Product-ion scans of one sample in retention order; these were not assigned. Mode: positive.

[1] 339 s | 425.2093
207.0451 = 7 / 281.1227 = 19 / 282.1312 = 3 / 309.1190 = 6 /
327.1368 = 4 / 349.1596 = 4 / 365.1854 = 42 / 366.1888 = 10 /
367.1861 = 2 / 369.1437 = 2 / 383.1984 = 3 / 425.2088 = 100

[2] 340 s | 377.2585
86.0683 = 6 / 91.0267 = 10 / 130.9790 = 16 / 148.9902 = 7 /
152.0417 = 10 / 153.0438 = 10 / 157.0804 = 10 / 159.0960 = 8 /
165.0522 = 6 / 215.0690 = 9 / 319.1851 = 9 / 338.2080 = 8 /
375.2419 = 6 / 377.2575 = 100

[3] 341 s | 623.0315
289.9319 = 6 / 331.9432 = 8 / 351.9505 = 5 / 393.9644 = 14 /
413.9715 = 10 / 415.9650 = 8 / 451.2596 = 5 / 455.9832 = 14 /
475.9916 = 15 / 477.9858 = 31 / 540.0044 = 85 / 541.0048 = 6 /
558.0142 = 24 / 623.0319 = 100

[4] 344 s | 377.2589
129.0452 = 5 / 130.9778 = 9 / 157.0812 = 12 / 159.0928 = 4 /
171.0609 = 5 / 209.1146 = 7 / 249.1496 = 12 / 251.1649 = 8 /
252.1708 = 5 / 319.1818 = 6 / 337.1936 = 12 / 338.2012 = 9 /
375.3020 = 14 / 377.2584 = 100

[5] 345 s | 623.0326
289.9328 = 5 / 331.9445 = 11 / 351.9502 = 7 / 393.9623 = 14 /
413.9708 = 10 / 415.9657 = 8 / 455.9808 = 14 / 475.9909 = 16 /
477.9865 = 30 / 478.9836 = 4 / 540.0031 = 73 / 541.0065 = 7 /
558.0159 = 25 / 623.0312 = 100

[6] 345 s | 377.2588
81.0421 = 7 / 95.0572 = 7 / 96.0643 = 5 / 116.0345 = 4 /
119.0626 = 4 / 130.9780 = 5 / 153.0466 = 6 / 159.0933 = 3 /
319.1828 = 12 / 337.1920 = 10 / 338.1972 = 9 / 375.1488 = 10 /
377.2584 = 100

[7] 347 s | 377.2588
83.0569 = 10 / 157.0810 = 7 / 194.0882 = 7 / 197.1141 = 5 /
208.1111 = 10 / 223.1337 = 5 / 235.1311 = 10 / 249.1546 = 8 /
250.1572 = 9 / 319.1869 = 7 / 338.2010 = 12 / 375.1526 = 15 /
375.2928 = 7 / 377.2582 = 100

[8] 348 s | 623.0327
289.9337 = 6 / 331.9450 = 9 / 351.9508 = 7 / 393.9629 = 15 /
413.9718 = 9 / 415.9652 = 11 / 455.9830 = 18 / 457.9798 = 6 /
475.9909 = 18 / 477.9841 = 30 / 540.0044 = 94 / 541.0071 = 9 /
558.0141 = 28 / 623.0320 = 100

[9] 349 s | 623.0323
289.9312 = 7 / 331.9455 = 7 / 351.9510 = 6 / 393.9650 = 15 /
413.9697 = 12 / 415.9653 = 12 / 455.9816 = 19 / 457.9755 = 5 /
475.9900 = 18 / 477.9861 = 30 / 540.0038 = 84 / 541.0056 = 9 /
558.0147 = 24 / 623.0312 = 100

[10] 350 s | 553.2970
197.0612 = 21 / 251.1120 = 31 / 265.1282 = 42 / 266.1296 = 5 /
311.1353 = 67 / 312.1396 = 13 / 365.1859 = 9 / 379.2018 = 63 /
380.2046 = 15 / 425.2095 = 24 / 426.2101 = 5 / 493.2723 = 23 /
494.2752 = 5 / 553.2968 = 100

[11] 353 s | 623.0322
289.9302 = 4 / 331.9440 = 8 / 351.9501 = 5 / 393.9639 = 16 /
413.9691 = 10 / 415.9685 = 9 / 455.9833 = 15 / 457.9786 = 5 /
475.9917 = 15 / 477.9855 = 29 / 540.0042 = 83 / 541.0034 = 8 /
558.0153 = 22 / 623.0316 = 100

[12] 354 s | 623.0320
289.9325 = 4 / 331.9440 = 6 / 351.9515 = 7 / 393.9658 = 15 /
413.9701 = 12 / 415.9657 = 7 / 455.9821 = 15 / 457.9800 = 4 /
475.9914 = 15 / 477.9856 = 30 / 540.0050 = 75 / 541.0044 = 8 /
558.0137 = 24 / 623.0322 = 100

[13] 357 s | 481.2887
355.2158 = 45 / 356.2211 = 8 / 479.3449 = 2 / 481.2878 = 100

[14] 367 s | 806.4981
120.9414 = 8 / 184.0557 = 4 / 207.9816 = 100 / 208.9840 = 6 /
599.5042 = 19 / 600.5026 = 6 / 621.4861 = 9 / 719.4637 = 4 /
746.4731 = 7 / 806.4993 = 15

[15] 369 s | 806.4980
120.9419 = 9 / 207.9810 = 100 / 599.5028 = 14 / 600.5100 = 9 /
621.4852 = 10 / 746.4738 = 7 / 806.4952 = 14

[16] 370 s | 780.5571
184.0546 = 78 / 185.0580 = 5 / 263.2233 = 9 / 337.2637 = 9 /
350.2606 = 6 / 599.5025 = 100 / 600.5056 = 30 / 641.5139 = 7 /
780.5557 = 7

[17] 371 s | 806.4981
120.9416 = 6 / 207.9812 = 100 / 208.9836 = 5 / 599.5028 = 15 /
600.5068 = 8 / 621.4862 = 12 / 622.4907 = 4 / 746.4761 = 6 /
806.4963 = 15

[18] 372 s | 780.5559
184.0546 = 100 / 185.0585 = 7 / 263.2236 = 8 / 337.2660 = 7 /
350.2601 = 5 / 599.5021 = 90 / 600.5053 = 25 / 641.5139 = 7 /
780.5555 = 8

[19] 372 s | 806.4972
120.9417 = 7 / 207.9812 = 100 / 208.9838 = 4 / 599.5037 = 18 /
600.5075 = 7 / 621.4858 = 15 / 622.4935 = 5 / 719.4656 = 4 /
746.4774 = 8 / 806.5014 = 16

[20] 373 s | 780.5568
184.0547 = 100 / 185.0573 = 6 / 263.2246 = 7 / 337.2641 = 6 /
350.2613 = 5 / 599.5025 = 75 / 600.5059 = 22 / 641.5137 = 5 /
780.5559 = 7

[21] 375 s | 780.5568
184.0547 = 100 / 185.0577 = 6 / 263.2229 = 6 / 337.2655 = 6 /
350.2605 = 5 / 599.5026 = 67 / 600.5062 = 20 / 780.5561 = 7

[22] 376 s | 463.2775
355.2157 = 38 / 356.2181 = 10 / 357.2188 = 2 / 373.2271 = 2 /
463.2775 = 100

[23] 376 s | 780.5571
184.0548 = 100 / 185.0582 = 6 / 263.2236 = 8 / 337.2641 = 8 /
350.2612 = 6 / 599.5029 = 88 / 600.5067 = 27 / 641.5131 = 5 /
780.5563 = 6

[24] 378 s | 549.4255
208.0687 = 3 / 300.2754 = 2 / 309.2698 = 3 / 313.1664 = 2 /
547.3627 = 3 / 549.4253 = 100

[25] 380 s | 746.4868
123.0940 = 4 / 184.0547 = 21 / 185.0578 = 5 / 225.2060 = 5 /
263.2238 = 4 / 299.2484 = 4 / 337.2675 = 6 / 350.2612 = 7 /
561.4854 = 100 / 562.4882 = 48 / 563.4966 = 9 / 601.5117 = 5 /
602.5208 = 6 / 743.4482 = 7

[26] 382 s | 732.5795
184.0569 = 4 / 236.1343 = 14 / 237.1378 = 3 / 452.3332 = 5 /
470.3422 = 39 / 471.3464 = 11 / 472.3607 = 4 / 480.3608 = 5 /
498.3763 = 20 / 547.4690 = 3 / 573.4957 = 3 / 587.5056 = 3 /
588.5081 = 16 / 732.5814 = 100

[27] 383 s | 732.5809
144.0794 = 3 / 236.1355 = 12 / 452.3318 = 6 / 470.3444 = 39 /
471.3474 = 12 / 472.3521 = 3 / 480.3653 = 4 / 498.3758 = 16 /
499.3779 = 3 / 573.4919 = 3 / 587.5092 = 3 / 588.5054 = 13 /
589.5051 = 4 / 732.5795 = 100

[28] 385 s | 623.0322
331.9451 = 10 / 351.9532 = 6 / 373.9562 = 5 / 393.9643 = 16 /
413.9714 = 11 / 415.9662 = 12 / 455.9828 = 16 / 475.9901 = 19 /
477.9850 = 35 / 478.9833 = 6 / 540.0046 = 86 / 541.0082 = 10 /
558.0159 = 25 / 623.0315 = 100

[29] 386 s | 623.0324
289.9316 = 5 / 331.9439 = 8 / 351.9527 = 10 / 393.9638 = 23 /
413.9715 = 14 / 415.9673 = 12 / 455.9845 = 15 / 475.9914 = 18 /
477.9854 = 38 / 478.9843 = 5 / 540.0040 = 95 / 541.0075 = 9 /
558.0159 = 32 / 623.0322 = 100

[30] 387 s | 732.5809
184.0546 = 2 / 236.1355 = 14 / 452.3318 = 4 / 470.3436 = 38 /
471.3418 = 6 / 472.3515 = 3 / 480.3650 = 4 / 481.3682 = 2 /
498.3765 = 18 / 499.3778 = 4 / 573.4875 = 3 / 588.5060 = 8 /
589.5101 = 2 / 732.5784 = 100

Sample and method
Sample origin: Fistulina hepatica
Instrument: impact HD
Study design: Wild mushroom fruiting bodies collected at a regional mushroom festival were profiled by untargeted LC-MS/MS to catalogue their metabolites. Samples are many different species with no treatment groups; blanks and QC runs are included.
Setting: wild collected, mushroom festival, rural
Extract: methanol
Material: mushroom fruiting body tissue
Title: Mount Pisgah Mushrooms 2019 Samples
